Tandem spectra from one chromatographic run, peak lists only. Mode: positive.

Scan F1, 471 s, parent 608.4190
153.1054 (1), 165.0712 (1), 279.2191 (2), 296.3198 (2), 313.2662 (3), 352.3890 (1), 353.2596 (2), 353.3798 (1), 411.3573 (1), 439.2043 (1), 495.2644 (3), 496.2726 (1), 551.3257 (2), 575.4623 (1), 591.5007 (2), 592.5103 (1), 605.4160 (2), 605.4782 (4), 605.5103 (5), 606.4635 (3), 606.6935 (2), 608.4202 (100)

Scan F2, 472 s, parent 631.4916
123.0157 (2), 221.0997 (2), 284.9994 (2), 313.2632 (3), 314.2678 (1), 319.2138 (26), 320.2196 (7), 321.2287 (2), 375.2425 (11), 376.2505 (1), 418.2451 (4), 419.2500 (2), 474.3094 (25), 475.3118 (6), 530.3734 (18), 531.3828 (7), 586.4354 (16), 587.4427 (8), 628.4952 (2), 629.3702 (5), 629.4897 (6), 631.4908 (100)

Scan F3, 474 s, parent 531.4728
458.3929 (2), 528.5083 (3), 529.4573 (93), 531.4718 (100)

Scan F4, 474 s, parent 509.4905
71.0514 (6), 81.0382 (8), 83.0543 (10), 95.0558 (29), 97.0725 (19), 107.0587 (8), 109.0735 (17), 121.0750 (10), 123.0906 (9), 135.0919 (9), 163.1267 (34), 164.1299 (5), 181.1387 (7), 256.2477 (21), 274.2607 (7), 283.2499 (28), 295.2849 (7), 337.3017 (100), 338.3056 (24), 365.3360 (6), 491.4774 (66), 492.4795 (25)

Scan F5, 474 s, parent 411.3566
81.0387 (9), 95.0566 (5), 97.0356 (7), 97.0723 (6), 109.0353 (5), 109.0733 (5), 111.0897 (5), 119.0613 (6), 121.0736 (8), 123.0910 (12), 135.0937 (13), 137.1093 (10), 157.0800 (7), 161.0749 (8), 163.1269 (7), 175.0929 (6), 231.1937 (9), 275.2608 (9), 340.3475 (8), 341.3508 (5), 409.2190 (6), 411.3553 (100)

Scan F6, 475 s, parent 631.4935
124.0610 (3), 299.0468 (3), 313.2651 (3), 319.2158 (18), 320.2185 (7), 324.1983 (4), 324.3502 (4), 356.0562 (4), 375.2455 (10), 418.2473 (11), 474.3080 (54), 475.3126 (18), 476.3217 (4), 530.3738 (43), 531.3766 (15), 532.3823 (4), 586.4363 (29), 587.4417 (12), 613.5120 (2), 628.4974 (5), 629.5037 (14), 631.4917 (100)

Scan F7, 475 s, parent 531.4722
235.1514 (3), 283.2508 (2), 528.4512 (2), 528.5085 (2), 529.4562 (67), 531.4723 (100)

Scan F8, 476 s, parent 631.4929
109.0732 (11), 194.1008 (7), 200.1085 (5), 221.0952 (8), 299.0529 (5), 319.2159 (10), 320.2180 (7), 324.3497 (7), 355.0633 (9), 418.2479 (23), 474.3104 (100), 475.3112 (19), 513.4525 (6), 530.3720 (73), 531.3746 (36), 532.3809 (13), 586.4351 (43), 587.4384 (26), 628.4755 (12), 629.3761 (6), 629.5007 (38), 631.4901 (75)

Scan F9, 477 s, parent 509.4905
81.0381 (39), 83.0555 (27), 93.0406 (21), 95.0567 (39), 97.0724 (29), 107.0572 (40), 109.0740 (38), 121.0755 (48), 123.0908 (26), 137.1074 (20), 151.1254 (15), 163.1262 (80), 181.1402 (42), 256.2501 (51), 283.2496 (61), 295.2865 (19), 296.3225 (18), 337.3000 (100), 338.3055 (34), 475.4836 (29), 491.4815 (72), 492.4795 (30)

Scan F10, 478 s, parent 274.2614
88.0466 (8), 102.0627 (4), 106.0591 (10), 230.2303 (5), 254.2329 (8), 256.2515 (21), 272.2476 (4), 274.2614 (100)

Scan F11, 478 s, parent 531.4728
95.0188 (1), 107.0582 (1), 123.0909 (1), 221.1351 (2), 235.1508 (6), 236.1565 (2), 237.1679 (1), 283.2507 (3), 284.2529 (1), 394.3570 (1), 458.3922 (1), 459.3940 (1), 460.4112 (1), 487.3991 (1), 489.4126 (1), 512.4355 (1), 528.4338 (1), 528.5050 (2), 529.2720 (1), 529.3390 (1), 529.4562 (31), 531.4723 (100)

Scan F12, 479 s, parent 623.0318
269.9227 (6), 289.9333 (6), 290.9131 (5), 291.9273 (4), 311.9347 (5), 331.9432 (12), 351.9508 (7), 373.9582 (4), 393.9623 (20), 413.9703 (12), 415.9681 (13), 455.9836 (20), 457.9789 (5), 475.9903 (19), 477.9853 (31), 478.9843 (6), 540.0039 (100), 541.0062 (9), 558.0140 (31), 620.7107 (14), 621.5120 (5), 623.0314 (100)

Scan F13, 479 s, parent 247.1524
83.0316 (4), 107.0318 (7), 124.0613 (100), 125.0643 (5), 148.0635 (25), 165.0936 (13)

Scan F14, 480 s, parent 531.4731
95.0565 (1), 97.0713 (1), 121.0770 (1), 163.1260 (1), 182.0654 (1), 221.1340 (2), 235.1506 (8), 236.1563 (2), 237.1665 (2), 283.2523 (2), 284.2533 (1), 458.3887 (1), 469.3629 (1), 483.4533 (1), 489.3980 (1), 528.4495 (1), 528.5063 (2), 529.3625 (1), 529.4633 (9), 531.4728 (100)

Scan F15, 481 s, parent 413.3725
95.0570 (25), 97.0354 (53), 109.0377 (100), 119.0597 (11), 121.0755 (9), 123.0543 (10), 133.0750 (9), 135.0945 (12), 147.0942 (13), 163.0899 (8), 173.1128 (12), 175.1300 (10), 199.1313 (8), 217.1424 (9), 255.1971 (13), 340.3514 (20), 395.3569 (20), 396.3611 (13), 410.4287 (46), 411.3604 (35), 411.4337 (37), 413.3713 (75)

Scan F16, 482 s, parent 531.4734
95.0568 (1), 96.0576 (1), 123.0927 (2), 138.1063 (1), 163.1266 (1), 201.1481 (1), 219.1207 (1), 221.1360 (2), 235.1512 (11), 236.1546 (1), 237.1625 (1), 283.2510 (3), 392.3541 (1), 458.3960 (2), 504.5503 (1), 512.4464 (1), 515.4615 (1), 528.4603 (1), 528.5084 (2), 529.3561 (1), 529.4573 (11), 531.4728 (100)

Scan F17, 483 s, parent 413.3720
95.0556 (10), 97.0358 (61), 98.0411 (5), 109.0377 (100), 109.0751 (11), 110.0412 (8), 119.0614 (6), 121.0747 (7), 123.0544 (16), 123.0933 (7), 133.0772 (9), 135.0918 (6), 145.0782 (5), 147.0930 (6), 159.0963 (10), 161.1112 (7), 199.1298 (11), 255.1978 (5), 395.3590 (8), 410.4298 (8), 411.4364 (6), 413.3715 (41)

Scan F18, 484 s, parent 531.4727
121.0752 (1), 123.0908 (2), 145.0853 (1), 219.1184 (1), 221.1323 (1), 235.1524 (9), 237.1671 (2), 283.2506 (3), 459.4016 (1), 487.3885 (1), 514.4589 (1), 515.5033 (1), 528.4573 (2), 528.5101 (2), 529.4567 (7), 531.4725 (100)

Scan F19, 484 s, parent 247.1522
83.0291 (5), 107.0324 (8), 124.0615 (100), 125.0630 (4), 148.0636 (27), 149.0649 (3), 165.0910 (11), 189.0945 (2)

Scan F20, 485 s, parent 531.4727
123.0899 (1), 169.1084 (1), 235.1532 (9), 236.1526 (2), 237.1684 (2), 255.2141 (1), 283.2499 (4), 284.2527 (2), 458.3956 (2), 491.4117 (1), 512.4466 (1), 528.4412 (2), 528.4759 (3), 528.5152 (3), 529.2468 (1), 529.4567 (11), 529.5161 (2), 531.4734 (100)

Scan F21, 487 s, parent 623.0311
269.9235 (6), 289.9324 (8), 311.9358 (4), 331.9461 (9), 349.9555 (4), 351.9525 (7), 353.9484 (8), 373.9549 (5), 393.9632 (17), 395.9558 (4), 413.9704 (10), 415.9666 (14), 455.9840 (14), 457.9767 (6), 475.9896 (18), 477.9844 (35), 540.0049 (96), 541.0114 (11), 558.0136 (30), 620.7051 (15), 621.4855 (5), 623.0300 (100)

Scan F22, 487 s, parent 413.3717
97.0358 (46), 107.0571 (11), 109.0377 (100), 109.0730 (10), 123.0561 (19), 123.0919 (10), 133.0768 (9), 135.0942 (11), 145.0799 (9), 147.0939 (17), 157.0800 (9), 161.0750 (11), 163.0900 (11), 175.0905 (30), 177.1438 (12), 213.1461 (13), 217.1441 (9), 255.1953 (11), 410.4289 (69), 411.3513 (18), 411.4348 (33), 413.3738 (62)

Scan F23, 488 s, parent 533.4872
95.0567 (10), 121.0780 (13), 123.0902 (19), 180.1562 (11), 196.1872 (9), 203.1597 (8), 208.1892 (100), 226.1992 (13), 237.0896 (9), 464.3859 (13), 465.3909 (8), 489.4022 (17), 530.4548 (16), 531.3518 (28), 531.3906 (30), 531.4706 (100), 533.4845 (85)

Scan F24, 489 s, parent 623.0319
125.9662 (4), 289.9308 (5), 309.9401 (4), 331.9438 (13), 351.9508 (8), 353.9441 (7), 371.9598 (4), 393.9643 (21), 413.9717 (15), 415.9668 (13), 455.9819 (21), 457.9808 (5), 475.9874 (20), 477.9847 (38), 478.9787 (4), 540.0049 (100), 541.0074 (12), 558.0158 (28), 620.7058 (13), 623.0326 (90)

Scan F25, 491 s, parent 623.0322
204.9579 (4), 287.9376 (5), 289.9323 (7), 291.9275 (5), 329.9478 (4), 331.9444 (10), 351.9511 (7), 353.9508 (6), 393.9630 (19), 411.9751 (4), 413.9696 (14), 415.9658 (9), 455.9823 (12), 457.9764 (7), 475.9903 (20), 477.9849 (33), 540.0057 (94), 541.0074 (9), 558.0145 (28), 620.4836 (5), 620.7061 (12), 623.0315 (100)

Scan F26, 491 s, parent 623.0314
125.9675 (6), 274.9211 (4), 287.9390 (5), 289.9306 (9), 291.9272 (4), 311.9392 (5), 331.9448 (8), 351.9511 (10), 373.9550 (5), 393.9647 (23), 395.9607 (9), 413.9682 (15), 415.9675 (16), 455.9817 (29), 457.9763 (5), 475.9893 (26), 477.9838 (38), 540.0043 (100), 541.0047 (9), 558.0184 (25), 620.7078 (19), 623.0309 (99)

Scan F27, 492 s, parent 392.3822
95.0564 (10), 109.0734 (9), 110.0817 (5), 150.0420 (5), 152.1209 (5), 154.1364 (61), 155.1395 (18), 181.0645 (6), 182.1348 (54), 183.1422 (7), 292.2899 (13), 364.3859 (86), 365.3914 (18), 392.3828 (100)

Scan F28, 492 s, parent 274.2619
100.0480 (9), 106.0590 (18), 212.2172 (9), 230.2296 (4), 254.2325 (13), 256.2492 (14), 274.2614 (100)

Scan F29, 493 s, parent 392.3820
70.0335 (4), 84.0485 (7), 93.0411 (4), 100.0835 (5), 109.0706 (6), 110.0694 (5), 121.0751 (5), 138.1061 (4), 154.1369 (75), 155.1390 (8), 168.1541 (7), 180.1580 (4), 182.1357 (37), 183.1400 (5), 292.2891 (7), 294.3052 (5), 335.1358 (4), 335.1761 (4), 362.3699 (4), 364.3865 (100), 365.3919 (22), 392.3802 (89)

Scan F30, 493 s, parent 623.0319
289.9291 (4), 331.9424 (7), 351.9526 (10), 353.9482 (5), 373.9522 (5), 393.9652 (20), 413.9726 (16), 415.9641 (12), 455.9848 (19), 457.9775 (7), 475.9886 (18), 477.9857 (27), 540.0046 (80), 541.0052 (14), 558.0155 (27), 620.7064 (20), 621.4780 (5), 623.0319 (100)

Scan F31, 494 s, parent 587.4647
147.0934 (3), 168.1186 (8), 221.0952 (3), 245.1395 (3), 246.1500 (2), 331.2144 (56), 332.2168 (16), 333.2148 (3), 475.9924 (3), 560.6131 (3), 584.4944 (6), 585.4575 (16), 585.5187 (10), 587.4649 (100)

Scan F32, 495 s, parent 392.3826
81.0387 (9), 82.0337 (3), 84.0523 (3), 93.0414 (3), 96.0532 (3), 100.0826 (3), 109.0745 (5), 152.1201 (3), 154.1363 (56), 155.1388 (7), 159.0969 (3), 182.1344 (35), 183.1360 (3), 292.2908 (8), 293.2967 (3), 294.3032 (4), 364.3862 (85), 365.3890 (32), 366.3932 (3), 374.3738 (4), 375.3766 (3), 392.3824 (100)

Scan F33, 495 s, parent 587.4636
121.0367 (3), 139.0893 (3), 168.1175 (7), 245.1370 (5), 311.2837 (3), 331.2161 (63), 332.2176 (21), 333.2294 (4), 511.4446 (5), 532.4737 (3), 558.0132 (7), 566.5497 (4), 584.3947 (3), 584.4833 (5), 584.5563 (6), 585.3452 (3), 585.5002 (17), 587.4634 (100)

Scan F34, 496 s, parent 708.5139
383.1321 (4), 439.2007 (13), 440.2016 (3), 495.2632 (83), 496.2677 (28), 497.2701 (3), 551.3262 (100), 552.3315 (42), 553.3307 (9), 607.3906 (93), 608.3945 (49), 609.3984 (9), 663.4551 (74), 664.4577 (41), 665.4582 (7), 705.5406 (5), 706.5209 (4)

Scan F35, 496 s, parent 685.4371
685.4366 (100)

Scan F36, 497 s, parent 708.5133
383.1343 (3), 439.1974 (17), 440.2018 (4), 495.2628 (91), 496.2658 (29), 497.2701 (4), 551.3273 (100), 552.3301 (40), 553.3335 (8), 607.3902 (94), 608.3940 (41), 609.3989 (8), 663.4537 (73), 664.4568 (35), 665.4611 (9)

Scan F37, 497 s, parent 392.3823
81.0377 (4), 83.0432 (3), 84.0513 (3), 95.0569 (6), 96.0562 (3), 98.0669 (3), 100.0829 (5), 121.0780 (3), 123.0904 (4), 152.1234 (3), 154.1364 (58), 155.1409 (9), 182.1342 (37), 183.1331 (6), 292.2870 (11), 293.2897 (3), 294.3048 (3), 364.3857 (92), 365.3876 (28), 366.3905 (4), 374.3694 (6), 392.3818 (100)

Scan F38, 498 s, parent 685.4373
685.4371 (100)

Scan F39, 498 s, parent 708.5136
439.1982 (15), 440.2005 (4), 495.2626 (86), 496.2666 (27), 497.2705 (5), 551.3266 (100), 552.3304 (40), 553.3334 (8), 607.3912 (86), 608.3942 (43), 609.3983 (8), 663.4543 (59), 664.4576 (29), 665.4587 (6), 708.5161 (2)

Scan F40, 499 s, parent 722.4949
439.1987 (3), 495.2631 (18), 496.2670 (6), 551.3266 (20), 552.3306 (8), 607.3907 (18), 608.3943 (8), 663.4544 (11), 664.4576 (5), 685.4370 (100), 686.4401 (32), 687.4446 (2)

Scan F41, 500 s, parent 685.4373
685.4372 (100)

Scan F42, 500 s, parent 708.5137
439.1986 (18), 440.2026 (4), 495.2628 (88), 496.2664 (28), 497.2714 (5), 551.3269 (100), 552.3312 (35), 553.3355 (7), 607.3906 (84), 608.3949 (38), 609.3974 (8), 663.4543 (60), 664.4579 (29), 665.4588 (6)

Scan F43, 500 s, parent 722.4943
439.1993 (3), 495.2632 (20), 496.2665 (7), 551.3267 (22), 552.3309 (9), 607.3911 (19), 608.3952 (8), 663.4551 (11), 664.4587 (6), 685.4370 (100), 686.4404 (34)

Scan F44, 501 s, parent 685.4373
685.4374 (100)

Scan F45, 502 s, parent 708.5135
383.1379 (2), 439.1978 (17), 440.2043 (4), 495.2630 (91), 496.2663 (31), 497.2697 (5), 551.3273 (100), 552.3298 (40), 553.3340 (9), 607.3903 (94), 608.3950 (39), 609.3992 (8), 663.4529 (63), 664.4572 (34), 665.4617 (7)

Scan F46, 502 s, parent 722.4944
439.1988 (4), 495.2630 (22), 496.2661 (6), 551.3275 (23), 552.3304 (8), 607.3911 (20), 608.3945 (9), 663.4536 (13), 664.4578 (7), 685.4374 (100), 686.4406 (33)

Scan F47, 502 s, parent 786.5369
122.0697 (3), 123.0668 (4), 124.0614 (100), 125.0613 (10), 439.1967 (3), 495.2632 (28), 496.2676 (8), 497.2690 (2), 551.3270 (32), 552.3317 (12), 553.3312 (2), 607.3905 (33), 608.3926 (16), 609.3999 (2), 663.4553 (23), 664.4568 (12), 665.4600 (3)

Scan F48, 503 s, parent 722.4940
439.1991 (4), 495.2627 (21), 496.2654 (7), 551.3267 (24), 552.3306 (9), 607.3905 (20), 608.3948 (9), 663.4550 (13), 664.4574 (6), 685.4370 (100), 686.4407 (33), 687.4455 (2)

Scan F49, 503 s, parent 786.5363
122.0699 (4), 123.0669 (4), 124.0613 (100), 125.0615 (10), 439.1999 (3), 495.2637 (24), 496.2659 (8), 551.3278 (29), 552.3298 (12), 553.3347 (3), 607.3909 (32), 608.3937 (14), 609.3940 (3), 663.4525 (21), 664.4582 (12), 665.4612 (3)

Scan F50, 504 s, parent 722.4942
439.1985 (6), 495.2632 (27), 496.2660 (10), 551.3267 (28), 552.3302 (11), 553.3328 (2), 607.3901 (23), 608.3938 (10), 609.3967 (2), 663.4537 (15), 664.4576 (7), 685.4366 (100), 686.4401 (33)

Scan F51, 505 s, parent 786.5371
122.0717 (3), 123.0660 (4), 124.0615 (100), 125.0613 (8), 439.1981 (3), 495.2630 (26), 496.2672 (9), 551.3253 (35), 552.3307 (12), 553.3357 (3), 607.3907 (32), 608.3939 (17), 609.3982 (3), 663.4530 (25), 664.4562 (12), 665.4594 (3)

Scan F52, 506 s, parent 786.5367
122.0702 (3), 123.0666 (3), 124.0616 (100), 125.0614 (10), 439.1975 (4), 495.2628 (26), 496.2679 (9), 551.3266 (34), 552.3299 (12), 553.3313 (3), 607.3903 (34), 608.3945 (16), 609.3985 (3), 663.4525 (25), 664.4562 (13), 665.4605 (3)

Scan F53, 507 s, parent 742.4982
80.0181 (69), 81.0209 (6), 83.0294 (66), 495.2645 (55), 496.2639 (12), 551.3292 (50), 552.3340 (20), 607.3924 (65), 608.4024 (15), 663.4473 (39), 664.4587 (13), 685.4381 (100), 686.4432 (32), 687.4401 (8), 740.5808 (5)

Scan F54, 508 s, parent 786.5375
122.0708 (3), 123.0670 (3), 124.0616 (100), 125.0625 (10), 439.1995 (5), 495.2631 (29), 496.2668 (9), 551.3270 (32), 552.3308 (12), 553.3329 (3), 607.3898 (31), 608.3952 (12), 609.4011 (2), 663.4555 (19), 664.4591 (9), 665.4603 (2)

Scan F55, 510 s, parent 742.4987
80.0171 (36), 83.0293 (52), 84.0345 (4), 439.1842 (5), 495.2639 (38), 496.2680 (21), 497.2672 (5), 551.3258 (48), 552.3323 (19), 607.3882 (46), 608.3802 (12), 615.4021 (5), 663.4565 (38), 664.4583 (15), 685.4389 (100), 686.4419 (37), 687.4396 (7), 740.6146 (5)

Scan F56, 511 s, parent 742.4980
80.0176 (57), 81.0215 (7), 83.0298 (76), 193.0637 (6), 320.2803 (6), 433.3010 (14), 439.1969 (9), 495.2633 (43), 496.2700 (14), 551.3235 (50), 552.3282 (20), 607.3911 (47), 608.3922 (15), 616.4036 (6), 663.4556 (31), 664.4548 (6), 685.4365 (100), 686.4418 (38), 687.4349 (11), 739.6045 (9), 740.0988 (9), 740.6451 (5)

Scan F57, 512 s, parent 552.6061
161.1098 (1), 197.0593 (1), 208.1889 (2), 283.2569 (3), 296.3205 (43), 297.3228 (12), 298.3277 (2), 300.3137 (6), 324.3536 (1), 534.5964 (7), 535.5977 (3), 536.4942 (1), 550.4590 (6), 550.6267 (22), 552.6058 (100)

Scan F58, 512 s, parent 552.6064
194.1719 (3), 268.2855 (3), 282.3068 (3), 283.2528 (2), 296.3203 (58), 297.3226 (16), 298.2641 (1), 298.3327 (3), 300.3127 (5), 301.3177 (2), 324.3544 (2), 464.3884 (1), 534.5933 (10), 535.5997 (4), 536.4990 (1), 550.4550 (4), 550.6281 (22), 552.6053 (100)

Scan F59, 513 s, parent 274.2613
102.0638 (7), 106.0598 (4), 212.2198 (11), 254.2297 (8), 255.2335 (5), 256.2494 (14), 274.2621 (100)

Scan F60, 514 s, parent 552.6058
282.3035 (5), 283.2524 (1), 296.3199 (67), 297.3239 (21), 298.3304 (3), 300.3175 (5), 476.4778 (2), 534.5941 (10), 535.6009 (5), 550.4632 (4), 550.6269 (19), 552.6058 (100)

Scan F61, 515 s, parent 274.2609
88.0463 (10), 106.0600 (10), 212.2215 (5), 230.1241 (11), 230.2318 (8), 254.2363 (9), 256.2484 (21), 274.2610 (100)

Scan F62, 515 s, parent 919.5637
448.2217 (8), 477.2627 (10), 491.2454 (8), 506.2654 (8), 535.2686 (9), 536.2418 (16), 549.2448 (8), 563.2663 (19), 578.2882 (34), 579.2928 (10), 591.2597 (22), 592.2641 (11), 604.2687 (18), 609.2667 (7), 622.2783 (27), 623.2760 (14), 651.2805 (8), 901.5582 (23), 902.5534 (20), 903.5546 (9), 917.5893 (8), 919.5643 (100)

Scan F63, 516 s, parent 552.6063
194.1716 (1), 268.2873 (1), 282.3043 (3), 283.2455 (1), 296.3206 (54), 297.3229 (13), 298.3308 (3), 300.3150 (7), 301.3163 (1), 324.3518 (1), 534.5966 (8), 535.5950 (5), 550.4607 (3), 550.6267 (17), 552.6059 (100)

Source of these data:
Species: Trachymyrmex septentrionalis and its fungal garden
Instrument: impact HD
Extract: dichloromethane:methanol 2:1
Material: fungus garden
Latitude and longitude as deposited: 39.92 N, 74.52 W
Data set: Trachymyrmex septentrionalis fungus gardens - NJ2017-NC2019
